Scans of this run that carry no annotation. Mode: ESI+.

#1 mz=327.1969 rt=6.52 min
* 246.2229 <100>
* 233.0351 <81>
* 223.0747 <77>
* 268.2621 <59>
* 281.1777 <58>
* 308.2953 <50>
* 256.9916 <45>
* 185.0241 <43>
* 195.0792 <43>
* 234.0580 <42>
* 174.1172 <41>
* 229.0970 <41>
* 307.1639 <41>
* 169.0263 <40>
* 225.1236 <38>
* 204.1426 <37>
* 309.1524 <37>
* 243.1959 <36>
* 239.1527 <36>
* 248.1086 <36>
* 214.1544 <35>
* 215.0745 <35>
* 227.1065 <35>
* 210.1029 <34>
* 215.0186 <34>
* 308.1967 <34>
* 196.0792 <32>
* 198.0456 <32>

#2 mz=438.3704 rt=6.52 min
* 265.1567 <100>
* 343.2038 <57>
* 419.1769 <44>
* 438.3698 <19>
* 401.1652 <15>
* 420.1805 <14>
* 383.1530 <11>
* 365.1411 <11>
* 393.2743 <6>
* 209.0959 <6>
* 421.1661 <5>
* 257.1840 <5>
* 360.1687 <5>
* 187.1083 <4>
* 215.0874 <4>
* 197.1294 <3>
* 366.1426 <3>
* 195.1125 <3>
* 213.0885 <3>
* 384.1611 <3>
* 237.1631 <3>
* 433.9317 <3>
* 353.2224 <2>
* 354.2357 <2>
* 359.1799 <2>
* 281.2617 <2>
* 257.2165 <2>
* 232.2020 <2>

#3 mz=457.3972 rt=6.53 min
* 457.3960 <100>
* 398.3231 <72>
* 380.3151 <35>
* 399.3279 <16>
* 359.1995 <11>
* 376.2058 <10>
* 354.3340 <8>
* 381.3206 <7>
* 336.3252 <5>
* 217.1494 <5>
* 281.1526 <5>
* 203.1046 <4>
* 265.2466 <4>
* 237.1261 <3>
* 334.3070 <3>
* 382.3162 <3>
* 400.3315 <3>
* 401.1673 <3>
* 419.1773 <3>
* 274.0949 <2>
* 437.1913 <2>
* 379.1014 <2>
* 435.1516 <2>
* 233.1273 <2>
* 258.1216 <2>
* 282.2879 <2>
* 338.3027 <2>
* 360.1997 <2>

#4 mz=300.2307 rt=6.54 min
* 300.2293 <100>
* 255.2078 <41>
* 282.2779 <24>
* 199.1479 <19>
* 173.1314 <18>
* 220.1704 <16>
* 185.1316 <15>
* 181.0981 <15>
* 256.2130 <14>
* 213.1658 <12>
* 245.1515 <12>
* 212.2313 <12>
* 183.1138 <12>
* 212.1586 <9>
* 257.2293 <9>
* 171.1199 <8>
* 223.1467 <8>
* 205.1459 <8>
* 201.1586 <7>
* 253.1923 <7>
* 271.1537 <7>
* 225.1628 <7>
* 265.1987 <7>
* 232.1180 <6>
* 173.1827 <6>
* 234.2527 <6>
* 283.2136 <5>
* 241.0971 <5>

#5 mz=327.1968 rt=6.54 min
* 223.0757 <100>
* 195.0783 <39>
* 178.0751 <25>
* 179.0802 <19>
* 202.0768 <12>
* 194.0785 <11>
* 196.0812 <11>
* 251.0723 <11>
* 281.1873 <11>
* 309.1651 <9>
* 167.1116 <9>
* 177.0684 <9>
* 219.0667 <8>
* 224.0759 <8>
* 309.2893 <8>
* 247.2357 <8>
* 168.0866 <7>
* 308.3459 <7>
* 246.2195 <7>
* 297.1677 <7>
* 262.1707 <6>
* 213.1375 <6>
* 229.1034 <6>
* 227.0996 <6>
* 224.1095 <6>
* 293.1821 <6>
* 212.1946 <6>
* 182.0674 <6>

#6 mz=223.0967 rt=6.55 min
* 223.0950 <100>
* 195.0900 <38>
* 194.0821 <17>
* 166.0708 <13>
* 165.0764 <12>
* 208.1244 <12>
* 193.0988 <12>
* 202.0719 <11>
* 178.0738 <10>
* 184.1208 <9>
* 167.1301 <9>
* 196.0929 <8>
* 190.0841 <8>
* 167.0862 <7>
* 177.0802 <7>
* 182.1043 <6>
* 183.0617 <5>
* 203.0804 <5>
* 180.0803 <5>
* 181.1000 <5>
* 195.9212 <3>

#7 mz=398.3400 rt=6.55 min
* 198.1091 <100>
* 398.3353 <38>
* 218.1057 <20>
* 215.0813 <17>
* 301.2022 <15>
* 316.1808 <14>
* 197.0930 <14>
* 175.0765 <14>
* 263.1374 <14>
* 280.1871 <13>
* 225.0924 <13>
* 324.1945 <12>
* 343.1442 <12>
* 173.1301 <11>
* 201.0835 <11>
* 182.1672 <11>
* 176.0597 <11>
* 396.3369 <11>
* 239.1175 <10>
* 209.1322 <10>
* 321.2999 <10>
* 306.2276 <10>
* 250.1673 <10>
* 247.1273 <10>
* 352.2638 <9>
* 360.1475 <9>
* 218.1534 <9>
* 247.0866 <9>

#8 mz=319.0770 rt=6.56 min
* 255.2080 <100>
* 199.1461 <60>
* 317.1934 <60>
* 217.1559 <31>
* 212.1515 <30>
* 171.1162 <30>
* 273.2144 <27>
* 259.1660 <25>
* 213.1266 <25>
* 256.2134 <23>
* 217.1239 <22>
* 239.0985 <22>
* 213.1641 <21>
* 225.1646 <20>
* 227.1747 <20>
* 260.1726 <20>
* 182.1292 <19>
* 191.0214 <18>
* 319.0767 <18>
* 193.1617 <18>
* 200.1495 <18>
* 221.1230 <17>
* 246.1362 <16>
* 279.1610 <16>
* 243.2103 <16>
* 201.1650 <16>
* 300.0640 <15>
* 317.2958 <15>

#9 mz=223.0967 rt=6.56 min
* 223.0952 <100>
* 195.0908 <46>
* 166.0692 <21>
* 181.1183 <20>
* 165.0923 <19>
* 204.0923 <17>
* 196.0741 <16>
* 198.1368 <16>
* 202.0771 <16>
* 179.1648 <13>
* 206.1122 <13>
* 179.0869 <13>
* 180.0822 <13>
* 194.0938 <13>
* 209.1326 <11>
* 167.0891 <11>
* 192.0901 <11>
* 189.0793 <9>

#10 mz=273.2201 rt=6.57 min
* 271.1673 <100>
* 256.1451 <98>
* 257.1595 <27>
* 258.1869 <24>
* 197.0967 <20>
* 184.1242 <17>
* 198.1266 <17>
* 171.1186 <17>
* 195.1141 <17>
* 254.0996 <16>
* 271.2620 <16>
* 233.1015 <14>
* 257.1938 <14>
* 186.1083 <13>
* 225.1611 <13>
* 183.1264 <13>
* 185.1448 <12>
* 175.0378 <12>
* 192.1463 <12>
* 240.1088 <11>
* 249.0350 <11>
* 190.0760 <10>
* 211.1086 <10>
* 255.0810 <10>
* 253.1904 <10>
* 185.1271 <10>
* 198.0993 <10>
* 226.0777 <10>

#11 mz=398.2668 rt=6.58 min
* 198.1109 <100>
* 197.0939 <69>
* 280.1906 <62>
* 324.1924 <41>
* 175.0744 <35>
* 398.2677 <33>
* 255.1738 <27>
* 201.0887 <27>
* 225.0891 <24>
* 352.2556 <21>
* 325.2009 <16>
* 383.1554 <14>
* 299.1615 <14>
* 365.1441 <14>
* 281.1850 <13>
* 257.1524 <12>
* 202.0940 <11>
* 239.1456 <11>
* 265.0825 <10>
* 183.1192 <10>
* 242.1197 <10>
* 197.1271 <9>
* 196.1234 <9>
* 219.0868 <9>
* 199.1139 <9>
* 234.1247 <9>
* 213.1237 <8>
* 281.1517 <8>

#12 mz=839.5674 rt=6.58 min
* 343.2037 <100>
* 442.3076 <77>
* 443.3105 <36>
* 344.2101 <25>
* 807.9985 <9>
* 836.0314 <9>
* 265.1556 <8>
* 444.3157 <4>
* 345.2165 <4>
* 319.2306 <3>
* 363.1979 <3>
* 362.1848 <3>
* 550.3721 <3>
* 270.0603 <2>
* 721.3712 <2>
* 261.1647 <2>
* 673.8415 <2>
* 356.1976 <2>
* 195.0083 <2>
* 336.1650 <2>
* 496.2144 <2>
* 334.1731 <2>
* 614.3350 <2>
* 228.1987 <2>
* 809.0016 <2>
* 442.4128 <2>
* 656.4754 <2>
* 818.5280 <2>

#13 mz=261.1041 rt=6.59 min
* 179.0252 <100>
* 261.1042 <20>
* 248.1127 <19>
* 180.1351 <18>
* 203.0810 <17>
* 215.0880 <16>
* 174.1232 <15>
* 246.0065 <15>
* 216.0925 <14>
* 245.1825 <14>
* 218.0751 <14>
* 246.1385 <14>
* 220.0760 <13>
* 235.0638 <13>
* 202.0785 <13>
* 199.1457 <13>
* 232.1141 <12>
* 205.0975 <12>
* 232.1368 <11>
* 224.0518 <10>
* 203.1359 <9>
* 247.1643 <9>
* 180.0304 <9>
* 193.1022 <9>
* 242.1049 <8>
* 181.0208 <8>
* 246.1148 <7>
* 166.9804 <7>

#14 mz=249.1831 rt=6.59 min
* 193.1210 <100>
* 229.0979 <58>
* 230.1043 <49>
* 228.0903 <47>
* 247.1136 <38>
* 249.1822 <22>
* 231.0801 <22>
* 219.1102 <21>
* 194.1343 <19>
* 232.0898 <18>
* 191.0841 <18>
* 203.0849 <15>
* 179.0802 <11>
* 215.0870 <11>
* 185.1313 <11>
* 235.1419 <11>
* 209.1435 <10>
* 221.0932 <10>
* 216.1357 <10>
* 227.0873 <9>
* 205.1033 <9>
* 178.0903 <9>
* 233.1271 <9>
* 205.1308 <8>
* 234.1057 <8>
* 170.1093 <8>
* 199.1532 <8>
* 202.0764 <8>

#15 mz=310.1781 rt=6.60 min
* 216.1377 <100>
* 310.1792 <36>
* 217.1402 <14>
* 228.1014 <9>
* 249.1861 <7>
* 308.2086 <7>
* 265.1550 <6>
* 193.1207 <2>
* 221.1176 <2>
* 234.1398 <2>
* 194.1216 <2>
* 208.0870 <2>
* 293.0998 <2>
* 178.0793 <2>
* 231.2118 <2>
* 223.1066 <2>
* 250.1855 <2>
* 237.1093 <2>
* 295.0949 <2>
* 186.1338 <2>
* 195.1253 <2>
* 203.0852 <2>
* 237.1588 <2>
* 205.1872 <2>
* 246.1871 <2>
* 240.1665 <2>
* 228.1361 <1>
* 177.0672 <1>

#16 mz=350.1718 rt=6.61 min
* 260.1363 <100>
* 272.1444 <93>
* 270.2193 <84>
* 348.2655 <84>
* 225.0903 <77>
* 219.1713 <67>
* 245.0978 <52>
* 330.1924 <49>
* 233.0929 <48>
* 215.1876 <46>
* 194.1240 <45>
* 271.2311 <40>
* 266.1141 <38>
* 303.1058 <38>
* 253.0804 <37>
* 205.1047 <37>
* 255.0463 <36>
* 192.1431 <35>
* 302.1893 <35>
* 334.1574 <35>
* 183.0876 <34>
* 256.0780 <34>
* 271.1642 <33>
* 259.1231 <32>
* 199.0714 <31>
* 251.0992 <31>
* 331.1490 <31>
* 241.0071 <30>

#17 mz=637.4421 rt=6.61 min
* 319.2248 <100>
* 320.2269 <28>
* 273.2157 <11>
* 341.2115 <8>
* 255.2087 <6>
* 191.1396 <5>
* 301.2166 <4>
* 256.2160 <3>
* 185.1346 <3>
* 321.2245 <3>
* 316.2809 <3>
* 251.1025 <3>
* 283.2072 <3>
* 332.1488 <3>
* 376.2047 <3>
* 217.1572 <3>
* 379.1931 <3>
* 635.3245 <2>
* 237.1296 <2>
* 398.2961 <2>
* 227.1512 <2>
* 321.1274 <2>
* 258.1808 <2>
* 214.0964 <2>
* 225.0851 <2>
* 339.2671 <2>
* 237.0908 <2>
* 192.1457 <2>

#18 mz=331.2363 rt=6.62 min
* 225.1948 <100>
* 231.0792 <24>
* 248.1046 <18>
* 329.1951 <12>
* 268.2608 <10>
* 226.2003 <10>
* 206.1505 <9>
* 230.0963 <8>
* 329.3070 <7>
* 328.2977 <6>
* 232.0818 <6>
* 195.0796 <5>
* 213.1609 <5>
* 230.0371 <5>
* 253.1211 <4>
* 269.2569 <4>
* 243.1894 <4>
* 267.1772 <4>
* 301.1508 <4>
* 260.1225 <4>
* 251.1796 <4>
* 295.1085 <4>
* 229.0954 <4>
* 259.2011 <4>
* 288.2175 <3>
* 215.1224 <3>
* 296.3250 <3>
* 191.1795 <3>

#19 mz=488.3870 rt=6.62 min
* 488.3875 <100>
* 257.1879 <42>
* 193.1012 <24>
* 393.0889 <24>
* 215.1445 <19>
* 225.0896 <19>
* 337.0215 <18>
* 185.1271 <17>
* 255.1157 <17>
* 346.2675 <16>
* 362.1968 <16>
* 404.1977 <16>
* 406.2059 <15>
* 374.1455 <15>
* 247.1391 <14>
* 199.1437 <13>
* 331.1437 <12>
* 267.1404 <12>
* 405.1649 <12>
* 232.0808 <12>
* 441.1541 <11>
* 181.0717 <11>
* 473.1813 <11>
* 186.0971 <11>
* 178.0824 <11>
* 237.1290 <11>
* 213.1686 <11>
* 198.1056 <11>

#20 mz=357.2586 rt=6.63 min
* 357.2577 <100>
* 183.1207 <36>
* 232.0258 <35>
* 261.0224 <23>
* 355.3120 <19>
* 260.0168 <17>
* 220.1298 <14>
* 231.1150 <13>
* 276.1931 <12>
* 325.0769 <10>
* 340.2978 <9>
* 201.1237 <9>
* 183.0211 <8>
* 229.0923 <8>
* 275.0315 <8>
* 255.2067 <8>
* 339.2340 <8>
* 275.1662 <7>
* 222.1770 <7>
* 257.0638 <7>
* 183.0793 <7>
* 187.1563 <7>
* 243.0864 <6>
* 187.1068 <6>
* 295.2107 <6>
* 262.0946 <6>
* 313.2691 <6>
* 342.3133 <6>

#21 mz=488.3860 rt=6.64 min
* 488.3829 <100>
* 257.1853 <36>
* 281.1872 <32>
* 206.1540 <20>
* 291.2101 <17>
* 258.1894 <14>
* 225.0878 <13>
* 179.1169 <9>
* 197.0953 <9>
* 213.0863 <9>
* 225.1267 <8>
* 185.1249 <8>
* 327.1668 <8>
* 199.1472 <8>
* 278.1151 <7>
* 336.2732 <7>
* 318.9977 <7>
* 239.1789 <7>
* 219.2066 <7>
* 226.0885 <7>
* 228.1086 <7>
* 360.1918 <7>
* 346.2620 <7>
* 386.2981 <7>
* 217.0954 <6>
* 178.0760 <6>
* 215.1375 <6>
* 314.2834 <6>

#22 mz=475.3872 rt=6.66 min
* 258.1848 <100>
* 230.1892 <45>
* 375.2983 <39>
* 475.3842 <31>
* 332.2935 <31>
* 276.1945 <30>
* 358.2722 <24>
* 376.2980 <22>
* 277.1940 <22>
* 259.1658 <18>
* 340.2572 <16>
* 241.1529 <16>
* 213.1638 <15>
* 231.1713 <13>
* 240.1749 <13>
* 393.2055 <13>
* 330.2768 <12>
* 224.1981 <12>
* 217.1583 <12>
* 237.1297 <10>
* 188.1131 <10>
* 223.1509 <9>
* 344.2099 <9>
* 244.1124 <9>
* 357.1318 <9>
* 226.9697 <9>
* 405.2018 <9>
* 226.1646 <8>

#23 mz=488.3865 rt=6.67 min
* 281.1887 <100>
* 488.3855 <46>
* 282.1935 <45>
* 206.1519 <32>
* 207.1623 <13>
* 407.3066 <13>
* 257.1849 <12>
* 283.1994 <11>
* 308.2031 <11>
* 203.1420 <10>
* 486.3340 <9>
* 250.2156 <9>
* 225.0908 <8>
* 306.1441 <8>
* 267.0445 <8>
* 245.0999 <8>
* 237.1260 <7>
* 356.1210 <7>
* 269.0881 <7>
* 250.1370 <7>
* 336.1983 <7>
* 183.1151 <7>
* 199.1542 <7>
* 209.1205 <7>
* 213.0909 <7>
* 231.0786 <7>
* 404.3661 <7>
* 230.0949 <7>

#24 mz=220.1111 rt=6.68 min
* 220.1103 <100>
* 204.0796 <25>
* 178.0830 <21>
* 203.0833 <20>
* 218.0974 <15>
* 217.0895 <12>
* 205.0845 <10>
* 202.0795 <9>
* 193.0845 <6>
* 200.1254 <6>
* 216.0751 <6>
* 167.9809 <6>
* 189.0649 <6>
* 179.0861 <4>

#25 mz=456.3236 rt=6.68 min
* 265.1572 <100>
* 343.2036 <80>
* 344.2064 <25>
* 266.1603 <22>
* 220.1086 <9>
* 374.1835 <7>
* 376.2028 <5>
* 377.2130 <3>
* 376.1723 <3>
* 435.1442 <2>
* 195.1157 <2>
* 267.1797 <2>
* 265.2658 <2>
* 187.1099 <2>
* 183.1174 <2>
* 378.0805 <2>
* 209.1001 <2>
* 456.3190 <2>
* 221.1235 <2>
* 345.2018 <2>
* 377.1669 <2>
* 423.2645 <2>
* 223.1158 <1>
* 351.3055 <1>
* 357.1611 <1>
* 200.0986 <1>
* 244.1161 <1>
* 400.1333 <1>

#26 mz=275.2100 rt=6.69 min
* 193.1344 <100>
* 227.1781 <24>
* 244.0898 <22>
* 171.1160 <18>
* 173.1606 <11>
* 233.0951 <11>
* 245.2169 <11>
* 187.1484 <11>
* 234.0751 <11>
* 185.1261 <10>
* 229.1972 <10>
* 228.1655 <9>
* 211.1050 <9>
* 173.0935 <8>
* 177.1126 <8>
* 260.1370 <8>
* 246.2322 <8>
* 258.1036 <8>
* 203.1506 <8>
* 178.1105 <8>
* 217.0993 <8>
* 257.1883 <8>
* 211.1486 <7>
* 257.2231 <7>
* 183.1115 <7>
* 217.1540 <7>
* 258.2291 <7>
* 259.1082 <7>

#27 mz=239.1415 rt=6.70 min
* 195.1149 <100>
* 196.1185 <45>
* 179.0830 <39>
* 193.1021 <22>
* 180.0938 <21>
* 194.1053 <19>
* 178.0727 <16>
* 230.9772 <14>
* 179.1272 <13>
* 165.0693 <11>
* 231.9849 <9>
* 183.1146 <8>
* 207.1191 <8>
* 177.0671 <7>
* 216.0332 <7>
* 189.0230 <7>
* 209.1320 <7>
* 237.1579 <7>
* 210.1291 <6>
* 218.1053 <6>
* 223.1473 <5>
* 181.1013 <5>
* 227.0836 <5>
* 234.0226 <5>
* 209.0788 <4>
* 211.1207 <4>
* 222.1384 <4>
* 232.9722 <4>

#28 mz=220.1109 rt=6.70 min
* 220.1103 <100>
* 204.0833 <53>
* 205.0844 <26>
* 217.0893 <21>
* 203.0796 <20>
* 192.0889 <18>
* 194.1011 <18>
* 202.0733 <14>
* 193.1120 <13>
* 202.0918 <11>
* 193.0833 <10>
* 175.1046 <9>
* 200.0589 <9>
* 167.9816 <9>
* 179.0757 <8>
* 206.0971 <8>

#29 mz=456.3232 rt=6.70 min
* 265.1566 <100>
* 343.2029 <70>
* 266.1615 <20>
* 344.2083 <11>
* 376.2053 <8>
* 313.1604 <5>
* 237.1655 <4>
* 374.1858 <4>
* 456.3265 <4>
* 409.3127 <3>
* 376.1702 <3>
* 195.1168 <3>
* 220.1097 <3>
* 267.1611 <3>
* 435.1457 <3>
* 410.3060 <3>
* 223.1105 <2>
* 345.2024 <2>
* 219.0942 <2>
* 183.1184 <2>
* 344.2871 <2>
* 193.1090 <2>
* 417.1375 <2>
* 228.0919 <2>
* 207.1178 <2>
* 284.1139 <2>
* 251.1384 <2>
* 218.1061 <2>

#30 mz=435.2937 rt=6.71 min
* 419.1777 <100>
* 401.1672 <97>
* 365.1471 <74>
* 383.1564 <73>
* 173.0825 <48>
* 317.1987 <43>
* 219.1157 <38>
* 435.2987 <33>
* 420.1756 <31>
* 248.1079 <28>
* 274.9679 <28>
* 229.0940 <28>
* 255.1668 <26>
* 231.1180 <25>
* 225.1913 <24>
* 175.0775 <24>
* 257.2289 <24>
* 273.2192 <24>
* 174.0880 <24>
* 227.0053 <23>
* 377.2324 <23>
* 282.2169 <23>
* 286.2498 <23>
* 217.1161 <22>
* 188.0500 <22>
* 169.1078 <21>
* 253.1906 <21>
* 391.3185 <21>

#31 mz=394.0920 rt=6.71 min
* 394.0909 <100>
* 227.1057 <64>
* 228.1119 <53>
* 270.0605 <28>
* 259.0768 <28>
* 226.0952 <15>
* 194.0733 <15>
* 392.2308 <14>
* 196.0839 <14>
* 219.0837 <11>
* 233.0980 <10>
* 215.0875 <10>
* 279.2306 <10>
* 205.1140 <10>
* 257.0532 <9>
* 242.0393 <9>
* 230.1011 <9>
* 254.1994 <8>
* 181.0354 <8>
* 260.0764 <8>
* 341.1258 <8>
* 277.0780 <8>
* 316.1290 <8>
* 329.1238 <8>
* 331.1411 <8>
* 375.1455 <7>
* 236.1015 <7>
* 392.3346 <7>

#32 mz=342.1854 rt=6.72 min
* 340.2976 <100>
* 296.2915 <32>
* 297.3024 <12>
* 259.1989 <10>
* 179.0881 <8>
* 290.0518 <8>
* 207.1168 <7>
* 225.0924 <7>
* 296.3715 <7>
* 237.1621 <7>
* 244.2060 <7>
* 340.2402 <7>
* 195.1153 <7>
* 200.1407 <7>
* 237.1873 <7>
* 219.1765 <6>
* 178.0562 <6>
* 179.0656 <6>
* 235.1487 <6>
* 297.1489 <6>
* 185.0307 <6>
* 321.0734 <6>
* 283.1365 <6>
* 291.1761 <6>
* 203.1775 <6>
* 277.1515 <6>
* 288.0939 <6>
* 298.2096 <6>

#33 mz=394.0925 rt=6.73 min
* 394.0912 <100>
* 233.0962 <66>
* 331.1458 <62>
* 215.0854 <48>
* 392.3308 <35>
* 183.0793 <32>
* 270.0617 <32>
* 231.0796 <30>
* 216.0961 <27>
* 391.3127 <26>
* 331.1167 <25>
* 245.0972 <25>
* 258.1034 <24>
* 181.0646 <23>
* 239.0806 <23>
* 316.1274 <22>
* 375.1314 <21>
* 227.1019 <19>
* 241.1175 <18>
* 259.0779 <18>
* 303.1164 <17>
* 195.0843 <17>
* 204.0896 <17>
* 228.0905 <17>
* 167.9971 <16>
* 347.1938 <16>
* 315.1215 <16>
* 221.2238 <16>

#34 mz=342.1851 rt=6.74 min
* 340.2978 <100>
* 185.0274 <37>
* 296.2969 <30>
* 216.0910 <12>
* 295.2079 <10>
* 234.0892 <9>
* 218.1047 <9>
* 214.0950 <9>
* 191.0816 <8>
* 228.0985 <8>
* 265.2105 <8>
* 266.1066 <7>
* 222.0855 <7>
* 330.0637 <7>
* 295.1098 <6>
* 302.1023 <6>
* 340.2585 <6>
* 236.1685 <6>
* 309.1074 <6>
* 181.0967 <6>
* 258.2278 <6>
* 209.1344 <6>
* 178.0549 <6>
* 183.0952 <6>
* 262.1233 <5>
* 277.1095 <5>
* 193.1085 <5>
* 213.0639 <5>

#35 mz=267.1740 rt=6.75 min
* 185.1304 <100>
* 186.1344 <13>
* 239.0889 <11>
* 221.1352 <11>
* 237.0848 <10>
* 250.1265 <9>
* 181.0629 <8>
* 170.1079 <8>
* 182.1095 <8>
* 185.2011 <7>
* 218.1503 <7>
* 195.1386 <7>
* 199.1500 <7>
* 209.0935 <6>
* 195.1105 <6>
* 231.1855 <6>
* 254.1066 <6>
* 171.1124 <6>
* 259.1267 <5>
* 209.1559 <5>
* 183.1183 <5>
* 208.1244 <5>
* 252.0995 <5>

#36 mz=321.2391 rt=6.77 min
* 319.2101 <100>
* 195.1167 <42>
* 263.1644 <39>
* 218.1597 <36>
* 255.2097 <32>
* 221.0944 <29>
* 217.1566 <27>
* 273.2239 <22>
* 250.0694 <21>
* 213.1631 <19>
* 239.1216 <18>
* 318.2200 <18>
* 319.3032 <17>
* 238.1210 <17>
* 264.1707 <16>
* 245.2241 <15>
* 257.2245 <15>
* 231.1429 <15>
* 215.0527 <14>
* 238.1817 <14>
* 227.1741 <14>
* 199.1445 <13>
* 203.0845 <13>
* 193.0977 <12>
* 219.1741 <12>
* 215.1795 <11>
* 232.1049 <11>
* 247.0704 <11>

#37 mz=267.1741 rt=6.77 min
* 185.1336 <100>
* 170.1082 <17>
* 237.0921 <17>
* 186.1363 <14>
* 238.1368 <13>
* 189.1648 <12>
* 222.1082 <11>
* 209.1341 <11>
* 220.1739 <11>
* 210.0994 <9>
* 202.0773 <9>
* 177.0855 <9>
* 194.1157 <9>
* 246.0958 <8>
* 224.1568 <8>
* 257.0706 <8>
* 168.0922 <8>
* 164.0343 <7>
* 227.0933 <7>
* 221.0911 <7>
* 191.1803 <6>
* 191.1217 <6>
* 235.0541 <5>
* 247.1282 <5>
* 183.1130 <5>
* 250.1495 <5>
* 239.0802 <3>

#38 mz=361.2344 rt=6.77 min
* 361.2366 <100>
* 245.0956 <41>
* 227.0846 <31>
* 228.0914 <24>
* 217.1013 <19>
* 269.0933 <16>
* 341.1401 <16>
* 229.1054 <14>
* 195.0796 <13>
* 244.1107 <13>
* 218.0997 <12>
* 231.1140 <12>
* 359.2254 <11>
* 215.0766 <11>
* 234.1528 <10>
* 359.1422 <10>
* 282.2205 <10>
* 286.1658 <10>
* 343.1440 <10>
* 202.0873 <10>
* 207.1130 <10>
* 232.0838 <9>
* 215.1282 <9>
* 323.2367 <9>
* 278.1948 <9>
* 271.1016 <9>
* 300.0589 <8>
* 246.1083 <8>

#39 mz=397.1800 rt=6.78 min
* 217.1015 <100>
* 245.0925 <33>
* 263.1092 <25>
* 202.0837 <16>
* 316.0001 <16>
* 178.0802 <15>
* 204.0917 <14>
* 379.3053 <14>
* 216.0891 <14>
* 218.1052 <13>
* 315.2692 <13>
* 333.1491 <12>
* 203.0802 <12>
* 233.1872 <12>
* 235.1078 <11>
* 341.1272 <11>
* 215.0803 <11>
* 317.0028 <11>
* 380.2894 <11>
* 343.1173 <10>
* 261.0848 <10>
* 316.1829 <10>
* 255.2096 <10>
* 194.1088 <10>
* 205.0999 <9>
* 247.1068 <9>
* 343.1583 <9>
* 219.1075 <9>

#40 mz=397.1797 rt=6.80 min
* 217.0985 <100>
* 316.0002 <48>
* 263.1048 <43>
* 231.1219 <26>
* 245.0986 <25>
* 237.0917 <21>
* 362.3417 <20>
* 243.2098 <20>
* 253.1935 <20>
* 215.0853 <19>
* 264.1076 <19>
* 193.1558 <18>
* 232.1229 <18>
* 203.0816 <16>
* 204.0940 <16>
* 329.2551 <15>
* 288.0529 <15>
* 219.1289 <15>
* 260.0938 <15>
* 379.3008 <15>
* 266.2481 <14>
* 257.0987 <14>
* 344.1538 <14>
* 244.2179 <13>
* 261.0875 <13>
* 327.1335 <13>
* 230.2049 <12>
* 351.2115 <12>

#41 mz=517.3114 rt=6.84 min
* 211.1316 <100>
* 229.1411 <60>
* 193.1223 <30>
* 212.1345 <22>
* 339.1720 <15>
* 457.2722 <9>
* 421.2605 <8>
* 303.1623 <7>
* 413.1498 <7>
* 357.1911 <7>
* 340.1876 <6>
* 410.3388 <6>
* 248.1176 <6>
* 175.1166 <5>
* 261.1574 <5>
* 171.1185 <5>
* 207.0524 <5>
* 309.1288 <4>
* 221.0778 <4>
* 191.0283 <4>
* 231.1199 <4>
* 269.1198 <4>
* 332.1794 <4>
* 397.2617 <4>
* 333.2388 <4>
* 175.0758 <4>
* 286.1067 <4>
* 438.0714 <4>

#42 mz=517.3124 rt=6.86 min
* 229.1427 <100>
* 211.1313 <91>
* 339.1721 <18>
* 247.1569 <16>
* 439.2736 <15>
* 217.1022 <14>
* 280.1171 <14>
* 514.4022 <14>
* 514.2991 <13>
* 260.1932 <12>
* 285.1765 <12>
* 384.2453 <11>
* 403.3111 <11>
* 408.6663 <11>
* 344.2188 <11>
* 191.1520 <10>
* 433.9429 <10>
* 340.1910 <10>
* 219.2169 <10>
* 299.1952 <10>
* 314.0880 <9>
* 410.3425 <9>
* 259.1554 <9>
* 290.1736 <9>
* 438.2398 <9>
* 173.0934 <9>
* 279.0811 <8>
* 337.6693 <8>

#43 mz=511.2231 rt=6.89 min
* 511.2223 <100>
* 429.1438 <81>
* 283.0343 <51>
* 430.1451 <25>
* 365.1126 <20>
* 284.0393 <11>
* 312.2917 <9>
* 427.1253 <6>
* 431.1483 <6>
* 367.1129 <6>
* 366.1173 <5>
* 509.2158 <5>
* 255.2291 <3>
* 309.0599 <3>
* 285.0344 <3>
* 250.0547 <3>
* 237.1304 <3>
* 262.1395 <3>
* 473.2144 <3>
* 205.1005 <2>
* 248.0781 <2>
* 313.2931 <2>
* 339.1786 <2>
* 251.0570 <2>
* 246.1522 <2>
* 247.1145 <2>
* 228.0928 <2>
* 206.0575 <2>

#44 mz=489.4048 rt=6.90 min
* 272.2005 <100>
* 290.2110 <60>
* 389.3130 <56>
* 244.2060 <52>
* 273.2021 <37>
* 372.2888 <35>
* 390.3075 <29>
* 489.4055 <29>
* 193.0988 <21>
* 344.2939 <20>
* 254.1903 <17>
* 354.2782 <13>
* 281.1898 <10>
* 188.1446 <9>
* 237.1641 <8>
* 371.3041 <8>
* 359.1424 <7>
* 245.0932 <7>
* 373.2912 <7>
* 215.0839 <7>
* 260.2000 <7>
* 255.1740 <7>
* 291.1954 <7>
* 245.2016 <7>
* 255.1987 <6>
* 213.1635 <6>
* 345.3063 <6>
* 346.3129 <6>

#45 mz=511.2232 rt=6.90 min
* 511.2220 <100>
* 429.1445 <77>
* 283.0338 <44>
* 365.1125 <23>
* 430.1473 <21>
* 250.0549 <9>
* 284.0372 <8>
* 431.1470 <7>
* 312.2889 <5>
* 255.2312 <5>
* 285.0372 <4>
* 366.1135 <3>
* 427.1253 <2>
* 293.1972 <2>
* 342.1281 <2>
* 237.1331 <2>
* 332.1375 <2>
* 367.1049 <2>
* 379.1193 <2>
* 369.3035 <1>
* 445.1554 <1>
* 452.9594 <1>
* 251.0547 <1>
* 192.0996 <1>
* 213.1156 <1>
* 263.1342 <1>
* 245.0906 <1>
* 451.2916 <1>

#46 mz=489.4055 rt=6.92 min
* 281.1913 <100>
* 272.1998 <85>
* 282.1912 <54>
* 489.4035 <38>
* 389.3072 <36>
* 244.2032 <36>
* 290.2096 <25>
* 291.2124 <20>
* 273.1896 <20>
* 206.1533 <18>
* 193.1048 <18>
* 254.1851 <17>
* 390.3017 <16>
* 331.2677 <13>
* 216.0895 <13>
* 255.1715 <13>
* 487.3336 <12>
* 265.1548 <11>
* 227.1746 <11>
* 372.2801 <11>
* 433.1898 <11>
* 231.1130 <10>
* 382.1628 <9>
* 199.1441 <9>
* 215.0811 <9>
* 373.3018 <8>
* 384.1001 <8>
* 274.1813 <8>

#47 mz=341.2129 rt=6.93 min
* 287.1434 <100>
* 270.2193 <84>
* 244.0219 <78>
* 233.0146 <64>
* 201.1702 <62>
* 171.0146 <59>
* 221.0790 <56>
* 322.1898 <56>
* 222.0889 <55>
* 225.0816 <53>
* 277.2229 <52>
* 332.3632 <52>
* 201.1302 <51>
* 191.0514 <50>
* 223.1065 <49>
* 193.0964 <48>
* 241.1207 <47>
* 185.1324 <46>
* 278.2232 <46>
* 181.1749 <45>
* 224.1582 <45>
* 259.1730 <45>
* 171.1189 <45>
* 231.1119 <44>
* 247.0721 <44>
* 338.1564 <44>
* 180.1762 <43>
* 205.1575 <42>

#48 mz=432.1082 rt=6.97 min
* 167.9936 <100>
* 229.0991 <98>
* 219.1156 <70>
* 415.1854 <47>
* 355.2784 <45>
* 397.1670 <38>
* 247.1142 <33>
* 379.1628 <25>
* 220.1161 <19>
* 205.1029 <19>
* 228.0930 <18>
* 217.1013 <16>
* 251.1738 <16>
* 204.0860 <14>
* 169.9911 <12>
* 280.0225 <12>
* 173.0721 <11>
* 430.3058 <11>
* 430.3417 <11>
* 249.1631 <11>
* 353.1992 <10>
* 252.1053 <10>
* 191.0873 <10>
* 293.1350 <10>
* 277.1552 <10>
* 386.6797 <10>
* 263.0211 <9>
* 265.1511 <9>

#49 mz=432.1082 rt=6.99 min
* 219.1182 <100>
* 167.9941 <63>
* 415.1791 <47>
* 247.1090 <43>
* 191.0883 <42>
* 397.1751 <38>
* 430.3350 <32>
* 355.2776 <30>
* 229.1011 <29>
* 213.1317 <20>
* 430.4320 <19>
* 207.1176 <19>
* 387.3622 <19>
* 181.1279 <18>
* 248.0749 <17>
* 352.1606 <17>
* 416.1762 <16>
* 429.3263 <16>
* 398.2142 <16>
* 240.1383 <16>
* 195.1454 <15>
* 252.1071 <15>
* 331.0703 <15>
* 253.0948 <15>
* 377.2550 <15>
* 415.2381 <15>
* 226.0731 <15>
* 414.2913 <15>

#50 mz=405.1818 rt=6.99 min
* 231.1227 <100>
* 386.1167 <59>
* 402.3291 <26>
* 366.2192 <25>
* 283.2625 <24>
* 319.7276 <24>
* 322.2527 <22>
* 340.2961 <20>
* 190.1666 <19>
* 274.0708 <19>
* 223.1510 <19>
* 201.0562 <19>
* 178.1249 <18>
* 276.0471 <18>
* 364.2115 <18>
* 374.1175 <18>
* 251.1795 <18>
* 298.0331 <18>
* 285.2505 <17>
* 288.1400 <17>
* 209.1176 <17>
* 384.3466 <17>
* 235.1540 <16>
* 405.1781 <16>
* 343.2743 <16>
* 264.1411 <16>
* 180.0871 <16>
* 300.2404 <15>

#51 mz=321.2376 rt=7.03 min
* 319.2115 <100>
* 271.0811 <49>
* 319.3206 <44>
* 227.2557 <31>
* 235.0630 <30>
* 271.2359 <30>
* 253.0723 <26>
* 297.0641 <24>
* 263.1367 <24>
* 223.0809 <23>
* 233.1263 <22>
* 216.1803 <20>
* 293.1205 <20>
* 303.2406 <19>
* 239.1788 <19>
* 186.0021 <18>
* 217.1100 <18>
* 279.1140 <18>
* 193.0964 <17>
* 213.1659 <17>
* 257.2166 <17>
* 265.1874 <17>
* 275.0793 <17>
* 238.1240 <16>
* 217.0597 <16>
* 205.1957 <16>
* 239.1031 <16>
* 311.1286 <16>

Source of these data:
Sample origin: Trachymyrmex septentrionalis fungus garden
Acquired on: maXis
Study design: Fungus garden samples from the ant Trachymyrmex septentrionalis were collected at several sites and extracted for untargeted LC-MS/MS. The data serve as a test set for the Network Annotation Propagation tool, with no experimental comparison.
This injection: extract: dichloromethane/methanol; method: C18 reversed phase, ESI, maXis Q-TOF; material: fungus garden
Study: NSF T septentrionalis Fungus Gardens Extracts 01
